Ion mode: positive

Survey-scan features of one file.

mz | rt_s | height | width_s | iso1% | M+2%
810.534 | 1021 | 8.1e1 | 6 | 57 | -
321.317 | 1021 | 5.2e1 | 3 | - | -
645.404 | 1021 | 4.6e1 | 8 | - | -
658.418 | 1022 | 1.0e2 | 5 | - | -
760.438 | 1022 | 6.0e1 | 4 | - | -
800.484 | 1022 | 4.8e1 | 3 | - | -
759.413 | 1022 | 4.2e1 | 4 | - | -
685.431 | 1022 | 3.8e1 | 5 | - | -
952.604 | 1022 | 1.1e2 | 5 | - | -
720.414 | 1022 | 7.6e1 | 5 | - | -
772.492 | 1022 | 5.0e1 | 4 | - | -
606.281 | 1023 | 1.4e2 | 8 | - | -
610.184 | 1023 | 6.1e1 | 5 | - | -
536.167 | 1023 | 4.1e1 | 5 | - | -
103.957 | 1026 | 5.1e1 | 23 | - | -
596.476 | 1027 | 5.4e1 | 9 | - | -
149.022 | 1028 | 4.7e1 | 17 | - | -
1046.494 | 1028 | 4.2e1 | 12 | - | -
980.634 | 1028 | 5.7e1 | 16 | - | -
982.643 | 1028 | 5.4e1 | 9 | - | -
933.541 | 1028 | 4.2e1 | 11 | - | -
391.282 | 1029 | 1.2e2 | 10 | 27 | -
975.547 | 1029 | 1.2e2 | 18 | 56 | -
419.314 | 1029 | 8.9e1 | 7 | - | -
445.363 | 1029 | 7.6e1 | 3 | - | -
888.534 | 1029 | 6.5e1 | 7 | 70 | -
371.315 | 1029 | 6.1e1 | 7 | - | -
621.268 | 1029 | 5.9e1 | 10 | 63 | -
109.102 | 1029 | 4.4e1 | 3 | - | -
125.132 | 1029 | 3.8e1 | 4 | - | -
111.116 | 1029 | 8.7e1 | 4 | - | -
1043.481 | 1029 | 7.5e1 | 8 | 54 | 96
785.456 | 1029 | 3.8e1 | 4 | - | -
102.076 | 1030 | 9.9e1 | 8 | - | -
267.266 | 1030 | 7.8e1 | 4 | - | -
142.097 | 1030 | 6.5e1 | 16 | - | -
324.321 | 1030 | 4.2e1 | 3 | - | -
182.188 | 1030 | 3.7e1 | 11 | - | -
957.630 | 1030 | 5.3e1 | 3 | - | -
569.423 | 1031 | 7.8e1 | 14 | - | -
621.275 | 1032 | 4.4e1 | 4 | - | -
595.471 | 1032 | 1.2e2 | 10 | - | -
976.543 | 1032 | 6.9e1 | 5 | 60 | -
489.355 | 1032 | 6.0e1 | 12 | - | -
144.982 | 1032 | 5.7e1 | 21 | - | -
981.630 | 1032 | 3.5e1 | 4 | - | -
609.293 | 1033 | 4.6e1 | 8 | - | -
336.259 | 1034 | 6.6e1 | 6 | - | -
391.280 | 1034 | 5.9e1 | 11 | - | -
570.439 | 1034 | 3.9e1 | 6 | - | -
569.415 | 1035 | 7.6e1 | 5 | - | -
929.573 | 1035 | 6.7e1 | 22 | 35 | -
190.958 | 1035 | 4.4e1 | 17 | - | -
596.483 | 1035 | 3.7e1 | 4 | - | -
888.523 | 1036 | 6.9e1 | 6 | - | -
957.605 | 1037 | 3.8e1 | 5 | - | -
928.569 | 1038 | 1.2e2 | 20 | - | -
1045.477 | 1038 | 4.1e1 | 5 | - | -
585.449 | 1039 | 8.6e1 | 8 | - | -
976.560 | 1039 | 5.0e1 | 3 | - | -
888.535 | 1039 | 7.9e1 | 5 | - | -
933.527 | 1039 | 4.2e1 | 9 | - | -
234.963 | 1040 | 4.2e1 | 21 | - | -
182.190 | 1040 | 3.4e1 | 18 | - | -
234.960 | 1040 | 3.9e1 | 5 | - | -
848.501 | 1042 | 8.6e1 | 24 | 50 | -
763.508 | 1042 | 4.9e1 | 2 | - | -
888.531 | 1043 | 8.6e1 | 9 | 48 | -
663.453 | 1043 | 6.9e1 | 6 | 44 | -
188.958 | 1043 | 4.3e1 | 24 | - | -
106.907 | 1043 | 1.1e2 | 48 | - | -
889.542 | 1044 | 3.9e1 | 8 | 44 | -
108.906 | 1045 | 9.8e1 | 47 | - | -
855.413 | 1045 | 9.5e1 | 5 | - | -
857.420 | 1046 | 1.2e2 | 4 | - | -
740.500 | 1046 | 1.0e2 | 4 | 51 | -
501.360 | 1046 | 5.7e1 | 4 | - | -
463.332 | 1046 | 3.4e1 | 5 | - | -
569.444 | 1046 | 1.5e2 | 3 | - | -
309.237 | 1046 | 1.3e2 | 3 | - | -
787.484 | 1046 | 1.1e2 | 4 | 57 | -
700.457 | 1046 | 7.0e1 | 3 | - | -
543.402 | 1046 | 5.9e1 | 4 | - | -
722.431 | 1046 | 4.9e1 | 2 | - | -
660.437 | 1046 | 4.5e1 | 4 | - | -
720.423 | 1046 | 4.5e1 | 4 | - | -
787.470 | 1047 | 1.1e2 | 4 | 58 | -
855.426 | 1047 | 1.0e2 | 4 | 56 | -
698.444 | 1047 | 8.6e1 | 5 | - | -
503.362 | 1047 | 5.7e1 | 5 | - | -
658.419 | 1047 | 4.6e1 | 3 | - | -
772.611 | 1047 | 4.5e1 | 3 | - | -
728.591 | 1047 | 4.1e1 | 5 | - | -
590.464 | 1047 | 3.5e1 | 3 | - | -
182.190 | 1047 | 3.4e1 | 3 | - | -
728.577 | 1048 | 5.4e1 | 4 | 39 | -
307.227 | 1048 | 5.4e1 | 3 | - | -
337.267 | 1048 | 5.8e1 | 7 | - | -
188.958 | 1048 | 4.6e1 | 12 | - | -
814.497 | 1049 | 9.8e1 | 5 | - | -
190.958 | 1049 | 5.0e1 | 10 | - | -
684.559 | 1049 | 4.1e1 | 5 | 58 | -
713.462 | 1049 | 4.1e1 | 5 | - | -
651.409 | 1049 | 3.7e1 | 4 | - | -
714.466 | 1049 | 3.5e1 | 4 | - | -
819.578 | 1049 | 9.8e1 | 3 | - | -
821.592 | 1049 | 8.5e1 | 4 | - | -
757.519 | 1049 | 7.6e1 | 4 | - | -
775.538 | 1049 | 5.0e1 | 6 | - | -
529.389 | 1050 | 1.4e2 | 6 | 37 | -
489.357 | 1050 | 1.3e2 | 5 | - | -
596.482 | 1050 | 1.1e2 | 4 | - | -
571.436 | 1050 | 3.6e1 | 7 | - | -
651.421 | 1050 | 3.4e1 | 4 | - | -
731.452 | 1050 | 5.5e1 | 4 | - | -
815.507 | 1050 | 4.2e1 | 6 | - | -
854.583 | 1050 | 3.7e1 | 4 | - | -
726.479 | 1051 | 1.2e2 | 6 | - | -
686.448 | 1051 | 1.1e2 | 5 | 32 | -
691.427 | 1051 | 4.5e1 | 6 | - | -
828.520 | 1051 | 4.1e1 | 6 | - | -
616.483 | 1051 | 3.7e1 | 3 | - | -
236.962 | 1053 | 4.2e1 | 12 | - | -
391.286 | 1053 | 4.2e1 | 5 | - | -
234.961 | 1054 | 4.5e1 | 10 | - | -
182.189 | 1055 | 9.5e1 | 5 | - | -
585.448 | 1055 | 3.5e1 | 14 | - | -
144.982 | 1056 | 1.5e2 | 11 | - | -
103.957 | 1056 | 8.9e1 | 12 | - | -
342.263 | 1056 | 8.9e1 | 7 | - | -
146.981 | 1056 | 5.9e1 | 12 | - | -
105.956 | 1056 | 5.5e1 | 6 | - | -
190.961 | 1056 | 4.2e1 | 6 | - | -
889.528 | 1056 | 3.5e1 | 14 | 51 | -
956.606 | 1056 | 5.6e1 | 5 | - | -
606.282 | 1059 | 9.0e1 | 15 | - | -
102.091 | 1060 | 8.0e1 | 10 | - | -
529.381 | 1060 | 4.4e1 | 4 | 41 | -
928.565 | 1060 | 9.6e1 | 12 | - | -
608.298 | 1060 | 7.2e1 | 10 | - | -
822.449 | 1061 | 3.4e1 | 9 | - | -
888.531 | 1063 | 5.7e1 | 16 | - | -
929.563 | 1063 | 4.2e1 | 9 | 51 | -
608.292 | 1063 | 6.3e1 | 5 | - | -
732.552 | 1064 | 4.5e1 | 5 | - | -
960.577 | 1067 | 9.5e1 | 3 | - | -
185.988 | 1069 | 1.4e2 | 4 | - | -
908.475 | 1069 | 1.3e2 | 2 | - | -
864.522 | 1069 | 1.2e2 | 2 | - | -
848.506 | 1069 | 1.1e2 | 3 | - | -
595.471 | 1069 | 1.0e2 | 4 | - | -
487.260 | 1069 | 8.0e1 | 3 | - | -
161.973 | 1069 | 7.1e1 | 3 | - | -
102.964 | 1069 | 1.1e2 | 3 | - | -
485.234 | 1069 | 1.1e2 | 3 | - | -
550.707 | 1069 | 1.1e2 | 3 | - | -
337.148 | 1069 | 1.1e2 | 3 | - | -
520.726 | 1069 | 1.0e2 | 3 | - | -
275.895 | 1069 | 9.5e1 | 3 | - | -
652.136 | 1069 | 9.4e1 | 2 | - | -
484.732 | 1069 | 8.8e1 | 3 | - | -
156.992 | 1069 | 8.5e1 | 5 | - | -
661.361 | 1069 | 8.4e1 | 3 | - | -
112.518 | 1069 | 8.4e1 | 3 | - | -
544.704 | 1069 | 7.9e1 | 3 | - | -
102.508 | 1069 | 7.4e1 | 5 | - | -
113.017 | 1069 | 6.6e1 | 3 | - | -
521.712 | 1069 | 6.4e1 | 4 | - | -
313.899 | 1070 | 1.5e2 | 5 | - | -
273.891 | 1070 | 1.4e2 | 3 | - | -
135.973 | 1070 | 1.2e2 | 4 | - | -
119.962 | 1070 | 1.2e2 | 5 | - | -
289.884 | 1070 | 1.1e2 | 3 | - | -
118.963 | 1070 | 9.7e1 | 3 | - | -
283.854 | 1070 | 9.1e1 | 2 | - | -
595.462 | 1070 | 7.0e1 | 4 | - | -
261.875 | 1070 | 6.6e1 | 3 | - | -
153.961 | 1070 | 1.2e2 | 6 | - | -
119.959 | 1070 | 9.2e1 | 4 | - | -
105.959 | 1070 | 8.1e1 | 4 | - | -
238.896 | 1070 | 7.0e1 | 3 | - | -
102.506 | 1070 | 6.7e1 | 5 | - | -
484.233 | 1070 | 6.0e1 | 4 | - | -
267.896 | 1071 | 1.4e2 | 5 | - | -
243.885 | 1071 | 6.2e1 | 3 | - | -
211.429 | 1071 | 3.4e1 | 5 | - | -
155.971 | 1071 | 1.1e2 | 6 | - | -
124.960 | 1071 | 9.2e1 | 7 | - | -
112.965 | 1071 | 8.9e1 | 3 | - | -
195.994 | 1071 | 8.6e1 | 8 | - | -
110.977 | 1071 | 8.4e1 | 7 | - | -
258.881 | 1071 | 6.7e1 | 3 | - | -
149.990 | 1072 | 1.0e2 | 7 | - | -
109.969 | 1072 | 8.3e1 | 7 | - | -
330.886 | 1072 | 3.7e1 | 3 | - | -
110.952 | 1072 | 4.9e1 | 6 | - | -
398.795 | 1072 | 4.1e1 | 5 | - | -
254.887 | 1073 | 4.8e1 | 9 | - | -
177.057 | 1073 | 3.5e1 | 14 | - | -
144.984 | 1073 | 1.1e2 | 8 | - | -
126.970 | 1073 | 1.1e2 | 9 | - | -
241.883 | 1073 | 6.5e1 | 11 | - | -
277.862 | 1073 | 6.1e1 | 3 | - | -
279.854 | 1074 | 6.5e1 | 5 | - | -
149.936 | 1074 | 9.0e1 | 26 | - | -
277.856 | 1074 | 5.8e1 | 3 | - | -
158.003 | 1074 | 5.5e1 | 12 | - | -
149.025 | 1074 | 3.7e1 | 15 | - | -
116.973 | 1074 | 3.6e1 | 4 | - | -
271.888 | 1075 | 6.1e1 | 6 | - | -
230.874 | 1075 | 4.7e1 | 10 | - | -
110.018 | 1075 | 1.1e2 | 11 | - | -
245.860 | 1075 | 5.5e1 | 7 | - | -
112.522 | 1075 | 4.0e1 | 9 | - | -
112.961 | 1076 | 1.2e2 | 5 | - | -
275.878 | 1076 | 4.3e1 | 2 | - | -
122.966 | 1077 | 5.0e1 | 12 | - | -
270.881 | 1077 | 4.9e1 | 4 | - | -
278.884 | 1077 | 3.9e1 | 4 | - | -
248.861 | 1077 | 9.6e1 | 16 | - | -
318.793 | 1077 | 5.4e1 | 7 | - | -
365.780 | 1077 | 4.5e1 | 5 | - | -
264.875 | 1077 | 3.8e1 | 4 | - | -
217.863 | 1077 | 3.4e1 | 5 | - | -
299.880 | 1078 | 6.5e1 | 3 | - | -
155.973 | 1078 | 5.5e1 | 10 | - | -
277.861 | 1078 | 5.4e1 | 4 | - | -
250.858 | 1078 | 5.2e1 | 11 | - | -
225.885 | 1078 | 4.1e1 | 3 | - | -
242.885 | 1078 | 3.5e1 | 5 | - | -
366.785 | 1078 | 3.7e1 | 5 | - | -
116.954 | 1078 | 3.5e1 | 6 | - | -
386.832 | 1078 | 3.4e1 | 3 | - | -
156.970 | 1079 | 5.9e1 | 4 | - | -
265.861 | 1079 | 3.9e1 | 5 | - | -
112.958 | 1079 | 1.4e2 | 11 | - | -
363.786 | 1079 | 1.0e2 | 11 | - | -
256.853 | 1079 | 9.4e1 | 4 | - | -
147.936 | 1079 | 8.5e1 | 25 | - | -
275.876 | 1079 | 4.7e1 | 6 | - | -
114.280 | 1079 | 4.4e1 | 10 | - | -
289.887 | 1080 | 7.1e1 | 8 | - | -
260.874 | 1080 | 5.9e1 | 6 | - | -
255.851 | 1080 | 5.6e1 | 6 | - | -
131.977 | 1080 | 5.7e1 | 13 | - | -
478.693 | 1080 | 5.1e1 | 9 | - | -
475.696 | 1080 | 3.8e1 | 4 | - | -
621.613 | 1080 | 3.6e1 | 4 | - | -
159.968 | 1081 | 1.3e2 | 50 | - | -
263.867 | 1081 | 1.0e2 | 6 | - | -
304.886 | 1081 | 8.7e1 | 6 | - | -
285.892 | 1081 | 5.6e1 | 9 | - | -
399.758 | 1081 | 5.0e1 | 3 | - | -
483.695 | 1081 | 5.0e1 | 4 | - | -
409.770 | 1081 | 4.4e1 | 7 | - | -
136.463 | 1081 | 3.6e1 | 5 | - | -
403.756 | 1082 | 8.1e1 | 12 | - | -
477.685 | 1082 | 5.1e1 | 6 | - | -
114.224 | 1082 | 3.4e1 | 11 | - | -
126.967 | 1082 | 5.1e1 | 5 | - | -
485.719 | 1082 | 4.8e1 | 7 | - | -
479.686 | 1082 | 4.4e1 | 5 | - | -
136.460 | 1082 | 3.7e1 | 9 | - | -
484.701 | 1082 | 3.7e1 | 6 | - | -
600.617 | 1082 | 3.5e1 | 5 | - | -
592.625 | 1082 | 3.5e1 | 6 | - | -
715.531 | 1082 | 3.4e1 | 5 | - | -
710.527 | 1083 | 3.5e1 | 7 | - | -
300.873 | 1083 | 1.1e2 | 8 | - | -
298.864 | 1083 | 1.1e2 | 17 | - | -
408.777 | 1083 | 8.1e1 | 14 | - | -
487.720 | 1083 | 4.2e1 | 7 | - | -
501.671 | 1083 | 4.2e1 | 6 | - | -
505.685 | 1083 | 3.7e1 | 7 | - | -
247.861 | 1084 | 6.1e1 | 17 | - | -
447.754 | 1084 | 3.9e1 | 5 | - | -
438.761 | 1084 | 3.6e1 | 6 | - | -
156.975 | 1084 | 7.2e1 | 9 | - | -
405.750 | 1084 | 7.0e1 | 8 | - | -
297.877 | 1084 | 6.3e1 | 5 | - | -
445.753 | 1084 | 5.8e1 | 10 | - | -
296.873 | 1084 | 5.3e1 | 14 | - | -
253.853 | 1085 | 1.2e2 | 27 | - | -
380.833 | 1085 | 7.7e1 | 9 | - | -
301.855 | 1085 | 6.9e1 | 11 | - | -
131.930 | 1085 | 5.8e1 | 7 | - | -
453.779 | 1085 | 4.5e1 | 13 | - | -
547.655 | 1085 | 4.2e1 | 8 | - | -
441.762 | 1085 | 5.3e1 | 4 | - | -
341.810 | 1085 | 4.7e1 | 12 | - | -
400.748 | 1085 | 4.6e1 | 4 | - | -
255.854 | 1086 | 9.1e1 | 6 | - | -
285.888 | 1086 | 5.6e1 | 4 | - | -
297.872 | 1086 | 5.5e1 | 8 | - | -
400.744 | 1086 | 4.6e1 | 4 | - | -
446.760 | 1086 | 4.5e1 | 3 | - | -
117.934 | 1086 | 3.8e1 | 15 | - | -
403.747 | 1086 | 7.2e1 | 6 | - | -
402.742 | 1086 | 6.7e1 | 6 | - | -
294.875 | 1086 | 5.3e1 | 5 | - | -
379.834 | 1086 | 4.7e1 | 3 | - | -
396.753 | 1086 | 3.4e1 | 5 | - | -
256.854 | 1087 | 1.3e2 | 16 | - | -
261.857 | 1087 | 1.1e2 | 9 | - | -
300.867 | 1087 | 1.0e2 | 13 | - | -
399.742 | 1087 | 7.4e1 | 6 | - | -
289.883 | 1087 | 6.7e1 | 3 | - | -
706.548 | 1087 | 3.6e1 | 6 | - | -
183.976 | 1087 | 3.5e1 | 4 | - | -
399.748 | 1088 | 6.5e1 | 9 | - | -
406.757 | 1088 | 5.3e1 | 10 | - | -
437.749 | 1088 | 3.5e1 | 5 | - | -
255.851 | 1088 | 8.6e1 | 8 | - | -
404.755 | 1088 | 6.6e1 | 13 | - | -
303.868 | 1088 | 6.4e1 | 9 | - | -
339.811 | 1088 | 5.8e1 | 6 | - | -
398.749 | 1088 | 5.3e1 | 18 | - | -
407.753 | 1089 | 5.3e1 | 7 | - | -
145.927 | 1089 | 4.7e1 | 12 | - | -
439.763 | 1089 | 4.2e1 | 10 | - | -
177.055 | 1089 | 3.5e1 | 14 | - | -
401.747 | 1089 | 7.4e1 | 22 | - | -
142.991 | 1089 | 3.8e1 | 5 | - | -
178.994 | 1089 | 3.7e1 | 3 | - | -
257.853 | 1090 | 1.4e2 | 17 | - | -
546.649 | 1090 | 5.3e1 | 6 | - | -
289.887 | 1090 | 5.1e1 | 9 | - | -
489.746 | 1090 | 5.1e1 | 3 | - | -
345.892 | 1090 | 3.9e1 | 4 | - | -
126.967 | 1091 | 4.1e1 | 3 | - | -
302.866 | 1091 | 8.2e1 | 5 | - | -
487.744 | 1091 | 5.7e1 | 9 | - | -
485.736 | 1091 | 5.5e1 | 6 | - | -
488.737 | 1091 | 5.1e1 | 5 | - | -
156.969 | 1092 | 5.6e1 | 6 | - | -
386.835 | 1093 | 8.8e1 | 7 | - | -
378.839 | 1093 | 6.7e1 | 12 | - | -
377.844 | 1093 | 4.5e1 | 11 | - | -
376.839 | 1093 | 4.3e1 | 7 | - | -
145.930 | 1093 | 5.5e1 | 15 | - | -
548.656 | 1093 | 3.8e1 | 3 | - | -
345.896 | 1093 | 3.6e1 | 6 | - | -
379.840 | 1094 | 6.2e1 | 12 | - | -
384.837 | 1094 | 1.2e2 | 39 | - | -
490.738 | 1094 | 4.0e1 | 6 | - | -
178.992 | 1094 | 3.5e1 | 4 | - | -
378.841 | 1095 | 6.6e1 | 20 | - | -
481.718 | 1095 | 4.0e1 | 4 | - | -
491.743 | 1095 | 5.8e1 | 8 | - | -
408.769 | 1095 | 5.5e1 | 4 | - | -
547.648 | 1095 | 3.9e1 | 5 | - | -
400.743 | 1095 | 3.7e1 | 10 | - | -
376.830 | 1096 | 4.1e1 | 5 | - | -
403.747 | 1096 | 6.3e1 | 13 | - | -
342.814 | 1096 | 5.3e1 | 30 | - | -
444.755 | 1096 | 4.5e1 | 14 | - | -
347.902 | 1097 | 3.6e1 | 7 | - | -
545.650 | 1097 | 3.5e1 | 5 | - | -
388.841 | 1097 | 5.8e1 | 17 | - | -
377.837 | 1097 | 5.1e1 | 12 | - | -
257.854 | 1098 | 9.0e1 | 15 | - | -
382.838 | 1098 | 1.4e2 | 36 | - | -
485.736 | 1098 | 5.1e1 | 5 | - | -
248.862 | 1098 | 3.8e1 | 3 | - | -
498.719 | 1098 | 3.6e1 | 6 | - | -
380.838 | 1099 | 1.2e2 | 50 | - | -
263.865 | 1099 | 5.7e1 | 17 | - | -
294.873 | 1099 | 4.1e1 | 7 | - | -
490.742 | 1099 | 6.2e1 | 6 | - | -
486.744 | 1099 | 4.3e1 | 3 | - | -
297.083 | 1100 | 4.8e1 | 12 | - | -
297.870 | 1100 | 4.3e1 | 6 | - | -
600.630 | 1100 | 3.4e1 | 4 | - | -
297.078 | 1100 | 3.6e1 | 4 | - | -
296.870 | 1100 | 3.5e1 | 4 | - | -
386.841 | 1101 | 9.5e1 | 15 | - | -
263.861 | 1101 | 5.3e1 | 6 | - | -
112.956 | 1101 | 4.5e1 | 20 | - | -
402.748 | 1102 | 4.5e1 | 3 | - | -
489.747 | 1103 | 7.6e1 | 10 | - | -
340.813 | 1103 | 4.1e1 | 14 | - | -
488.748 | 1103 | 5.3e1 | 12 | - | -
383.839 | 1104 | 1.1e2 | 56 | - | -
381.836 | 1104 | 7.9e1 | 24 | - | -
261.857 | 1104 | 5.6e1 | 3 | - | -
377.835 | 1104 | 5.2e1 | 4 | - | -
408.766 | 1104 | 4.0e1 | 5 | - | -
446.758 | 1104 | 3.9e1 | 6 | - | -
344.812 | 1104 | 3.8e1 | 9 | - | -
118.942 | 1104 | 3.6e1 | 4 | - | -
385.839 | 1104 | 8.5e1 | 32 | - | -
300.868 | 1104 | 6.6e1 | 17 | - | -
341.813 | 1104 | 6.2e1 | 13 | - | -
399.744 | 1104 | 4.2e1 | 8 | - | -
483.745 | 1104 | 3.6e1 | 5 | - | -
142.960 | 1105 | 1.1e2 | 5 | - | -
379.839 | 1105 | 6.5e1 | 19 | - | -
147.934 | 1105 | 5.4e1 | 3 | - | -
256.857 | 1106 | 5.8e1 | 5 | - | -
339.811 | 1106 | 4.7e1 | 4 | - | -
